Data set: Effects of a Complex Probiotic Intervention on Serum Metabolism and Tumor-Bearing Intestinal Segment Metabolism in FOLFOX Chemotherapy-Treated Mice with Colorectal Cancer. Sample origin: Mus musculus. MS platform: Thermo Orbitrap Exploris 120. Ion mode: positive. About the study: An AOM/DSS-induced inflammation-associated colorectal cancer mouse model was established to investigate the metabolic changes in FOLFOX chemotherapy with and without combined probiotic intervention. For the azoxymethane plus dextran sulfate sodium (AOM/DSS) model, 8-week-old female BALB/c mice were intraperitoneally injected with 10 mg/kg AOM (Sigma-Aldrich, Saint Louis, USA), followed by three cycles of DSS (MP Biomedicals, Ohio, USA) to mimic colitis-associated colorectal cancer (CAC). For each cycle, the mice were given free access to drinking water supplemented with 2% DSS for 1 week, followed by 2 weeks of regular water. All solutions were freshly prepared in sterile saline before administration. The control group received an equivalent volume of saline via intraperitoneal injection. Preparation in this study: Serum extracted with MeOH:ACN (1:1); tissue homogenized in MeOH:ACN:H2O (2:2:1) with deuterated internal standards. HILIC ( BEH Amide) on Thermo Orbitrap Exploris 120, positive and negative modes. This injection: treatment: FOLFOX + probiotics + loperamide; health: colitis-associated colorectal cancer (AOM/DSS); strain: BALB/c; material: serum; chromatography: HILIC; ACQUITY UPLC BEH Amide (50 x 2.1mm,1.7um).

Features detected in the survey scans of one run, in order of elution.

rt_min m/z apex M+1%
3.85 310.154 7.8e4 -
3.85 173.071 7.1e4 -
3.87 176.103 3.0e6 6
3.87 198.085 2.2e6 7
3.87 159.076 1.1e6 -
3.87 214.059 7.0e5 7
3.87 185.032 6.4e5 -
3.87 171.096 4.5e5 -
3.87 383.204 4.4e5 16
3.87 192.098 2.5e5 -
3.87 113.082 2.4e5 -
3.87 375.099 2.0e5 20
3.87 382.057 1.2e5 -
3.87 446.136 8.6e4 -
3.87 388.070 7.5e4 -
3.87 114.077 6.5e4 -
3.87 366.089 6.0e4 -
3.88 154.074 3.3e6 -
3.88 175.071 2.3e6 7
3.88 357.213 1.6e6 17
3.88 418.193 1.2e6 -
3.88 102.055 5.3e5 -
3.88 136.064 4.5e5 -
3.88 203.139 3.5e5 -
3.88 89.055 2.3e5 -
3.88 192.024 2.1e5 -
3.88 214.006 2.0e5 -
3.88 87.055 1.4e5 -
3.88 107.065 1.4e5 -
3.88 220.020 1.4e5 -
3.88 137.107 1.1e5 -
3.88 360.075 9.7e4 -
3.88 389.055 8.9e4 -
3.88 153.071 7.4e4 -
3.88 157.061 7.2e4 -
3.88 331.111 6.9e4 -
3.88 178.058 6.6e4 -
3.88 229.129 6.1e4 -
3.89 707.420 3.3e5 40
3.89 309.129 1.9e5 -
3.89 231.134 7.2e4 -
3.89 225.121 6.4e4 -
3.89 134.081 6.0e4 -
3.91 176.067 6.7e5 -
3.91 147.070 9.8e4 -
3.92 156.102 4.6e5 -
3.92 189.160 4.6e5 -
3.92 343.161 1.3e5 -
3.92 91.050 1.1e5 -
3.92 376.196 1.1e5 -
3.93 505.225 2.1e5 -
3.93 281.048 1.4e5 -
3.93 320.134 1.0e5 -
3.93 262.981 6.0e4 -
3.95 184.073 9.7e5 -
3.95 256.094 7.9e5 13
3.95 278.076 4.8e5 -
3.95 272.172 2.2e5 -
3.95 220.118 1.8e5 -
3.95 294.050 1.7e5 -
3.95 266.160 8.4e4 -
3.96 222.080 7.4e5 -
3.96 320.170 5.3e5 -
3.96 260.172 2.5e5 -
3.96 129.102 2.4e5 -
3.97 157.083 4.6e5 -
3.97 219.098 4.0e5 -
3.97 162.076 2.4e5 -
3.97 144.928 1.1e5 -
3.97 107.967 1.0e5 -
4.00 263.112 9.0e5 -
4.00 468.293 4.8e5 24
4.00 121.069 4.4e5 -
4.00 245.113 4.3e5 -
4.00 212.103 3.7e5 -
4.00 285.094 3.5e5 -
4.00 197.140 3.3e5 -
4.00 266.173 1.2e5 -
4.00 338.145 9.3e4 -
4.00 370.071 9.1e4 -
4.00 252.098 9.0e4 -
4.00 301.067 8.8e4 -
4.00 227.103 7.2e4 -
4.00 96.069 7.1e4 -
4.01 213.123 1.3e6 10
4.01 350.181 9.9e5 -
4.01 147.113 3.6e5 -
4.01 314.124 2.2e5 -
4.01 133.097 2.1e5 -
4.01 268.141 2.0e5 -
4.01 308.091 1.5e5 -
4.01 163.050 6.7e4 -
4.01 252.157 6.4e4 -
4.03 286.140 8.9e5 12
4.03 246.156 5.8e5 -
4.03 270.108 6.5e4 -
4.04 207.098 1.0e5 -
4.06 227.114 2.1e6 10
4.06 249.096 3.7e5 -
4.06 210.087 2.4e5 -
4.06 250.178 1.6e5 -
4.06 232.129 1.1e5 -
4.07 289.126 3.1e5 -
4.07 174.099 1.1e5 -
4.07 245.125 1.1e5 -
4.07 301.141 1.0e5 -
4.07 316.188 6.3e4 -
4.07 157.072 6.0e4 -
4.08 156.077 2.1e6 -
4.08 122.081 5.4e5 -
4.08 275.135 2.2e5 -
4.08 174.135 2.1e5 -
4.08 110.071 1.9e5 -
4.08 255.145 1.3e5 -
4.08 224.103 9.5e4 -
4.08 751.410 6.9e4 -
4.10 231.098 3.6e5 -
4.10 147.069 1.4e5 -
4.11 205.082 1.9e6 7
4.11 133.061 4.9e5 -
4.11 249.108 2.7e5 -
4.11 188.055 1.9e5 -
4.11 114.055 1.6e5 -
4.11 295.096 1.4e5 -
4.11 332.156 9.5e4 -
4.12 310.176 1.1e6 16
4.12 144.982 5.9e5 5
4.12 276.196 5.0e5 19
4.12 144.066 4.1e5 7
4.12 134.045 3.8e5 -
4.12 137.983 3.7e5 -
4.12 338.342 1.6e5 -
4.12 220.916 1.6e5 -
4.12 88.039 1.2e5 -
4.12 243.098 1.1e5 -
4.12 277.180 1.1e5 -
4.12 240.906 9.5e4 -
4.12 218.975 8.0e4 -
4.12 340.865 6.9e4 -
4.12 234.185 6.7e4 -
4.12 261.108 6.7e4 -
4.14 128.071 1.9e6 7
4.14 333.140 1.2e6 14
4.14 142.939 6.9e5 -
4.14 158.912 1.9e5 -
4.14 226.180 1.4e5 -
4.14 191.066 9.3e4 -
4.14 212.164 8.5e4 -
4.14 376.209 6.0e4 -
4.15 226.084 7.6e5 8
4.15 262.888 5.2e5 -
4.15 278.862 2.8e5 -
4.15 382.837 2.6e5 -
4.15 288.253 2.5e5 -
4.15 293.098 2.4e5 -
4.15 262.103 2.3e5 -
4.15 242.079 2.2e5 -
4.15 398.812 2.1e5 -
4.15 336.087 1.8e5 -
4.15 213.087 1.7e5 -
4.15 202.071 1.4e5 -
4.15 490.178 1.1e5 -
4.15 244.191 1.1e5 -
4.15 168.066 6.7e4 -
4.15 414.786 6.4e4 -
4.15 202.107 6.4e4 -
4.15 230.175 6.2e4 -
4.15 164.045 6.1e4 -
4.16 84.044 1.4e6 4
4.16 235.092 8.3e5 9
4.16 154.074 6.3e5 -
4.16 298.101 3.3e5 -
4.16 309.129 2.6e5 20
4.16 259.092 2.0e5 -
4.16 132.066 1.8e5 -
4.16 337.143 1.6e5 -
4.16 148.074 1.4e5 -
4.16 496.340 1.3e5 30
4.16 166.053 1.3e5 -
4.16 175.071 1.1e5 -
4.16 524.371 9.4e4 -
4.16 171.077 8.6e4 -
4.16 151.062 8.6e4 -
4.16 502.787 8.4e4 -
4.16 155.045 8.3e4 -
4.16 518.761 8.3e4 -
4.16 182.081 8.2e4 -
4.16 404.819 7.4e4 -
4.16 418.050 7.4e4 -
4.16 213.066 7.0e4 -
4.16 703.575 6.7e4 -
4.17 176.103 1.1e6 -
4.17 305.145 3.6e5 -
4.17 166.086 1.4e5 -
4.17 300.844 1.2e5 -
4.17 142.061 8.3e4 -
4.17 150.058 7.7e4 -
4.17 420.794 6.7e4 -
4.17 138.077 5.8e4 -
4.19 365.174 2.6e5 17
